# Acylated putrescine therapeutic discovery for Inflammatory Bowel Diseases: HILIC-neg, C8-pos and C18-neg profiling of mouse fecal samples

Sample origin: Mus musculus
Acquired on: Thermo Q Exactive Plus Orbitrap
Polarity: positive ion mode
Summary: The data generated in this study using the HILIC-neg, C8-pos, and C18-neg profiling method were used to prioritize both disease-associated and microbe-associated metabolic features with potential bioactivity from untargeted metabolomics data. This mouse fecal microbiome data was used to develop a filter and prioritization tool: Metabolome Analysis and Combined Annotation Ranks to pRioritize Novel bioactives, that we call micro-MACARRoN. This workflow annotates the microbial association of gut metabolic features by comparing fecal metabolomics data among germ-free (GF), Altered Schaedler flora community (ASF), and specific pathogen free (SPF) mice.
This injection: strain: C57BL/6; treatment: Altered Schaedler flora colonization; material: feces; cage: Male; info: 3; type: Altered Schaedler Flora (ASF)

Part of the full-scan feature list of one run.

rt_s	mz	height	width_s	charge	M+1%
42	254.138	2.5e5	8	-	-
42	358.185	2.5e5	3	-	-
42	238.074	2.5e5	3	-	-
42	450.200	2.4e5	3	-	-
42	262.128	2.4e5	5	-	-
42	280.138	2.3e5	5	-	-
42	265.117	2.3e5	3	-	-
42	406.207	2.3e5	2	-	-
42	476.358	2.3e5	2	-	-
42	319.126	1.2e6	5	-	-
42	447.236	1.1e6	4	1	25
42	661.304	8.9e5	3	1	35
42	499.253	8.7e5	5	1	30
42	571.273	7.9e5	3	1	54
42	336.201	7.7e5	4	-	-
42	263.138	7.4e5	3	-	-
42	274.164	6.6e5	4	-	-
42	414.269	6.4e5	3	-	-
42	401.158	6.2e5	3	-	-
42	458.295	5.3e5	3	-	-
42	395.202	5.2e5	3	-	-
42	334.186	5.0e5	5	-	-
42	498.259	4.9e5	3	-	-
42	376.196	4.9e5	4	-	-
42	384.223	4.7e5	3	-	-
42	425.238	4.5e5	3	-	-
42	243.133	4.5e5	10	-	-
42	597.287	4.4e5	3	-	-
42	600.290	4.4e5	4	1	59
42	502.322	4.3e5	3	-	-
42	879.380	4.3e5	3	-	-
42	255.122	4.2e5	5	-	-
42	409.244	4.2e5	3	-	-
42	254.102	4.1e5	3	-	-
42	434.176	3.8e5	7	-	-
42	265.143	3.8e5	4	-	-
42	394.196	3.3e5	4	-	-
42	568.312	3.2e5	3	-	-
42	365.170	3.1e5	4	-	-
42	388.186	3.1e5	5	-	-
42	394.179	3.0e5	3	-	-
42	400.219	3.0e5	3	-	-
42	340.196	3.0e5	3	-	-
42	294.133	2.9e5	3	-	-
42	610.253	2.9e5	3	-	-
42	420.223	2.9e5	2	-	-
42	277.154	2.9e5	5	-	-
42	395.228	2.8e5	2	-	-
42	585.311	2.8e5	2	-	-
42	362.170	2.7e5	5	-	-
42	378.212	2.7e5	4	-	-
42	901.363	2.7e5	5	-	-
42	376.222	2.7e5	4	-	-
42	465.269	2.6e5	3	-	-
42	342.202	2.4e5	3	-	-
42	404.216	2.4e5	3	-	-
42	351.176	2.4e5	5	-	-
42	516.249	2.4e5	2	-	-
43	273.123	1.1e6	5	1	31
43	511.254	6.7e5	3	-	-
43	370.243	6.6e5	3	-	-
43	643.294	6.2e5	4	1	52
43	555.279	5.4e5	5	-	-
43	390.212	4.7e5	4	-	-
43	360.201	3.7e5	4	-	-
43	240.069	3.7e5	2	-	-
43	450.233	3.7e5	3	-	-
43	316.175	3.6e5	5	-	-
43	309.181	3.4e5	5	-	-
43	516.337	3.3e5	2	-	-
43	278.159	3.3e5	5	-	-
43	246.133	3.2e5	10	-	-
43	327.154	3.0e5	3	-	-
43	271.165	2.9e5	5	-	-
43	417.199	2.9e5	3	-	-
43	299.148	2.9e5	3	-	-
43	350.180	2.8e5	3	-	-
43	667.236	2.8e5	3	-	-
43	903.377	2.7e5	5	-	-
43	569.294	2.6e5	4	-	-
43	290.123	2.4e5	10	-	-
43	344.206	2.4e5	3	-	-
43	295.115	4.1e5	6	-	-
43	303.154	3.7e5	12	-	-
43	302.159	3.2e5	5	-	-
43	547.348	2.9e5	3	-	-
43	331.174	2.9e5	4	-	-
43	345.152	2.5e5	3	-	-
43	328.186	2.4e5	5	-	-
43	412.235	5.1e5	2	-	-
43	472.311	4.5e5	3	-	-
43	651.360	4.2e5	2	-	-
43	272.149	4.1e5	5	-	-
43	367.209	4.0e5	4	-	-
43	376.233	3.3e5	3	-	-
43	392.217	3.3e5	5	-	-
43	242.175	2.5e5	3	-	-
43	260.185	2.5e5	3	-	-
43	433.173	1.3e6	8	-	-
43	271.115	4.5e5	6	-	-
43	625.283	3.8e5	3	-	-
43	297.131	3.5e5	6	-	-
43	353.157	3.3e5	6	-	-
43	267.120	3.2e5	6	-	-
43	339.141	2.8e5	5	-	-
43	399.200	2.4e5	4	-	-
44	287.146	8.5e5	3	-	-
44	265.164	7.1e5	3	-	-
44	511.289	5.3e5	5	-	-
44	489.306	5.0e5	3	-	-
44	400.268	4.0e5	3	-	-
44	309.190	3.5e5	3	-	-
44	530.353	3.2e5	2	-	-
44	318.191	5.6e5	5	-	-
44	285.131	3.7e5	5	-	-
44	239.088	3.5e5	6	-	-
44	244.190	2.8e5	3	-	-
44	283.153	2.6e5	4	-	-
44	428.285	4.8e5	3	-	-
44	251.185	3.8e5	3	-	-
44	384.259	3.2e5	3	-	-
44	241.104	2.8e5	5	-	-
44	283.115	5.4e5	6	-	-
44	603.301	4.6e5	4	-	-
44	585.290	4.4e5	5	-	-
44	486.327	3.6e5	2	-	-
44	442.300	2.9e5	2	-	-
44	231.045	2.4e5	6	-	-
45	345.188	1.0e6	3	-	-
45	340.232	8.5e5	3	1	17
45	341.156	4.2e5	6	-	-
45	251.125	3.9e5	6	-	-
45	329.156	3.8e5	5	-	-
45	311.146	3.3e5	5	-	-
45	403.230	3.2e5	3	-	-
45	456.316	2.6e5	2	-	-
45	398.274	1.2e6	3	1	18
45	238.141	3.4e5	2	-	-
45	381.248	3.0e5	3	-	-
46	437.126	2.8e5	6	-	-
46	244.079	3.8e5	6	-	-
46	460.220	5.9e5	6	1	25
46	327.115	3.3e5	6	1	12
135	372.168	2.3e5	12	-	-
138	252.045	3.4e5	131	1	13
146	246.206	2.7e5	29	-	-
149	449.153	7.9e5	133	-	-
149	278.232	4.7e5	29	-	-
150	413.120	3.2e5	7	1	24
152	613.281	4.2e5	23	1	33
152	476.193	4.3e5	6	1	29
155	468.248	8.1e5	6	1	28
155	490.230	5.8e5	6	1	32
160	481.193	5.9e5	5	1	26
165	521.158	3.7e5	5	-	-
169	237.074	9.1e5	158	-	-
169	457.146	3.7e5	5	1	25
169	452.191	4.8e5	7	1	19
169	447.236	6.1e5	7	1	19
169	439.197	4.9e5	4	1	26
171	341.156	2.3e5	26	1	16
171	265.164	4.3e5	10	1	11
172	238.067	3.9e5	158	-	-
172	287.146	2.6e5	11	1	16
172	329.156	2.7e5	15	1	15
174	273.123	7.2e5	12	1	18
174	295.105	7.6e5	13	1	16
175	437.169	2.8e5	3	1	27
177	689.266	3.0e5	4	-	-
178	502.230	3.1e5	3	1	30
178	480.248	2.8e5	4	-	-
178	639.322	1.2e6	8	1	36
178	318.190	5.6e5	15	-	-
179	306.263	4.1e5	6	-	-
180	403.162	1.1e6	4	1	26
180	533.296	5.5e5	9	-	-
180	381.179	4.6e5	4	1	25
180	441.151	3.1e5	3	1	29
180	401.158	2.8e5	4	1	21
180	309.190	2.6e5	7	1	15
181	469.243	3.9e5	5	1	29
181	843.355	4.2e5	3	1	58
181	387.100	2.3e5	3	1	31
182	535.274	3.9e5	5	1	32
182	384.222	2.8e5	5	-	-
182	479.157	7.7e5	4	1	29
182	500.258	4.8e5	4	-	-
183	465.189	1.4e6	5	1	14
183	376.232	2.5e5	9	1	22
183	270.169	3.3e5	4	1	20
184	598.334	4.6e5	5	-	-
184	549.290	1.1e6	6	1	31
185	370.243	5.3e5	6	1	17
185	609.250	9.3e5	3	1	31
186	311.146	3.1e5	13	1	16
186	341.170	2.9e5	4	1	22
186	233.078	2.5e5	7	-	-
186	568.312	4.0e5	4	1	38
186	511.254	1.1e6	4	1	29
186	324.216	5.0e5	4	-	-
186	592.295	2.9e5	4	1	33
186	871.351	2.4e5	4	1	54
187	901.362	6.4e5	4	1	51
187	667.235	6.0e5	7	1	38
187	455.216	5.1e5	3	1	31
187	477.199	3.5e5	4	1	29
187	671.256	2.6e5	3	1	42
187	510.234	2.5e5	5	1	23
188	637.225	3.0e5	6	1	34
188	410.253	2.4e5	4	1	23
189	621.312	8.0e5	6	1	38
189	414.269	6.8e5	5	1	16
190	392.227	5.3e5	7	-	-
190	339.141	7.5e5	6	1	18
190	477.270	5.8e5	4	1	23
190	397.183	3.9e5	7	-	-
191	606.256	5.7e5	3	1	35
191	227.125	2.9e5	6	-	-
191	636.267	1.4e6	3	1	38
192	458.295	5.5e5	5	1	23
192	517.157	4.1e5	5	1	27
192	377.279	3.3e5	6	1	24
192	666.278	2.4e5	3	1	35
192	589.302	1.0e6	3	1	39
192	567.280	5.1e5	7	1	33
192	309.086	3.4e5	4	1	18
192	320.279	2.7e5	4	1	27
193	897.340	3.3e5	3	1	53
193	392.217	3.1e5	3	1	31
194	302.195	2.5e5	6	-	-
194	345.188	1.0e6	6	1	17
194	637.214	2.3e5	4	1	29
194	505.264	7.1e5	4	1	27
194	527.246	2.3e5	5	1	29
195	398.238	5.1e5	5	1	18
195	502.321	3.6e5	4	1	24
196	531.309	6.0e5	3	1	31
196	277.128	4.3e5	5	-	-
196	327.141	7.3e5	10	1	17
196	519.280	3.3e5	4	-	-
197	354.136	3.4e5	3	1	19
197	238.141	3.0e5	3	-	-
197	395.290	2.4e5	8	-	-
197	584.273	2.4e5	9	-	-
197	384.258	1.0e6	5	1	16
197	442.264	3.8e5	4	-	-
197	309.226	2.8e5	5	-	-
197	591.300	2.3e5	4	1	28
198	507.272	6.6e5	3	1	28
198	254.172	5.1e5	5	-	-
198	367.232	2.7e5	5	-	-
198	450.233	2.6e5	4	-	-
198	342.263	2.4e5	3	1	20
198	373.234	2.4e5	8	1	27
198	490.336	2.8e5	3	1	31
199	252.156	4.6e5	11	1	15
199	322.185	3.0e5	8	-	-
199	336.201	4.4e5	12	1	14
199	337.154	2.5e5	3	1	26
199	546.293	3.3e5	4	1	20
200	268.188	5.5e5	12	1	16
200	428.285	1.3e6	5	1	21
200	549.136	5.8e5	5	1	31
200	476.357	5.6e5	3	1	25
200	261.109	3.3e5	8	-	-
201	651.359	1.3e6	5	1	33
201	547.347	9.1e5	3	1	33
202	567.317	8.7e5	4	1	34
202	238.177	2.3e5	8	-	-
202	472.311	1.0e6	4	1	24
202	561.290	4.4e5	5	1	31
202	704.349	3.7e5	3	1	46
203	250.177	5.4e5	10	1	14
203	686.338	3.8e5	5	-	-
203	509.288	2.6e5	3	1	31
203	412.253	3.9e5	6	-	-
203	635.199	3.5e5	2	1	46
204	516.336	7.2e5	4	1	21
204	512.267	6.0e5	3	1	43
204	511.288	4.8e5	3	-	-
204	595.273	5.7e5	2	1	23
204	369.225	4.2e5	9	-	-
204	367.209	3.3e5	21	-	-
204	528.231	3.1e5	3	-	-
204	673.340	2.5e5	7	1	47
205	662.200	4.1e5	5	1	29
205	584.307	3.5e5	5	-	-
205	583.274	3.1e5	3	-	-
205	569.295	2.7e5	3	1	36
205	398.253	2.6e5	6	-	-
205	547.312	8.0e5	2	1	22
205	625.283	7.9e5	3	1	35
205	656.183	5.7e5	5	1	33
205	503.285	3.1e5	3	-	-
205	237.148	2.6e5	16	-	-
205	407.202	1.2e6	3	1	22
205	506.248	1.1e6	3	1	33
205	560.363	4.4e5	3	1	45
205	604.333	3.4e5	3	-	-
205	523.254	2.5e5	4	-	-
205	624.272	2.4e5	3	-	-
205	450.269	2.3e5	6	-	-
205	596.254	9.1e5	4	1	33
205	571.275	2.9e5	6	-	-
205	927.931	2.8e5	2	2	72
206	561.327	8.9e5	3	1	25
206	414.193	5.2e5	3	1	20
206	380.123	3.2e5	3	-	-
206	599.343	3.1e5	3	1	35
206	944.957	2.8e5	2	2	107
206	919.416	2.5e5	2	2	144
206	426.192	2.3e5	4	-	-
206	651.228	1.1e6	4	1	30
206	515.314	7.1e5	4	1	32
206	640.218	4.0e5	5	-	-
206	632.784	3.2e5	3	2	103
206	601.285	2.7e5	5	-	-
206	568.283	2.7e5	6	-	-
206	337.236	2.4e5	5	-	-
206	635.263	6.2e5	3	1	32
206	476.237	2.9e5	5	1	35
206	633.348	2.8e5	5	1	56
207	438.284	9.5e5	3	-	-
207	557.296	9.1e5	4	1	33
207	456.280	5.4e5	4	1	23
207	604.388	2.5e5	4	-	-
207	371.105	2.4e5	3	-	-
207	580.349	2.3e5	3	-	-
207	520.269	7.9e5	4	1	35
207	542.250	6.1e5	5	1	35
207	380.227	4.2e5	9	1	26
207	434.274	2.7e5	7	-	-
207	515.285	2.7e5	11	-	-
207	596.343	4.7e5	3	1	46
207	567.281	7.7e5	5	-	-
207	532.312	2.4e5	6	-	-
207	242.175	2.4e5	4	-	-
208	553.337	6.2e5	6	1	43
208	649.342	3.1e5	5	-	-
208	271.190	3.1e5	4	-	-
208	526.273	2.7e5	5	-	-
208	252.156	8.8e5	4	1	14
208	230.174	6.4e5	3	-	-
208	608.276	5.4e5	3	-	-
208	621.362	3.2e5	4	1	35
208	525.270	8.9e5	4	-	-
208	671.324	2.3e5	3	-	-
209	565.262	1.1e6	3	1	33
209	410.220	4.9e5	6	1	23
209	1031.589	3.5e5	2	1	68
209	673.340	3.1e5	3	1	40
209	537.270	4.3e5	5	-	-
209	443.303	3.9e5	4	-	-
209	497.304	3.3e5	3	1	40
209	496.273	2.8e5	4	1	42
209	428.209	7.5e5	3	1	29
209	577.262	7.1e5	3	1	35
209	560.262	6.3e5	4	1	32
209	514.283	5.9e5	4	-	-
209	531.309	5.9e5	6	-	-
209	554.244	4.8e5	3	1	33
210	484.241	8.9e5	3	1	24
210	463.262	4.3e5	3	-	-
210	268.188	7.0e5	5	1	14
210	261.109	2.5e5	5	-	-
211	398.288	2.5e5	7	-	-
211	458.346	2.9e5	9	1	28
211	530.353	1.2e6	4	1	27
212	538.302	8.3e5	3	1	35
212	362.216	7.1e5	12	-	-
212	238.177	3.5e5	3	-	-
212	298.177	3.0e5	4	-	-
212	501.268	2.6e5	5	-	-
212	543.279	5.8e5	3	1	27
212	454.301	2.4e5	5	-	-
212	494.257	4.1e5	3	-	-
212	470.295	3.6e5	6	-	-
213	314.232	7.4e5	3	1	21
213	574.379	6.9e5	3	1	31
213	279.093	2.8e5	5	-	-
213	386.289	7.4e5	3	1	23
213	404.173	4.9e5	3	1	21
213	401.287	3.1e5	6	-	-
214	246.242	5.9e5	3	1	15
214	618.405	4.6e5	3	1	37
214	532.293	4.5e5	3	-	-
214	232.190	3.1e5	3	-	-
214	535.304	3.6e5	3	1	52
214	427.266	3.3e5	8	1	30
214	254.172	3.3e5	3	-	-
214	298.198	5.8e5	6	1	22
214	603.301	3.2e5	3	1	45
215	295.190	3.2e5	4	-	-
215	241.140	2.9e5	6	-	-
215	460.289	5.8e5	9	-	-
215	514.322	2.9e5	4	-	-
215	413.239	2.4e5	4	-	-
215	495.259	3.3e5	6	-	-
216	386.253	1.0e6	5	1	22
216	527.283	2.8e5	3	-	-
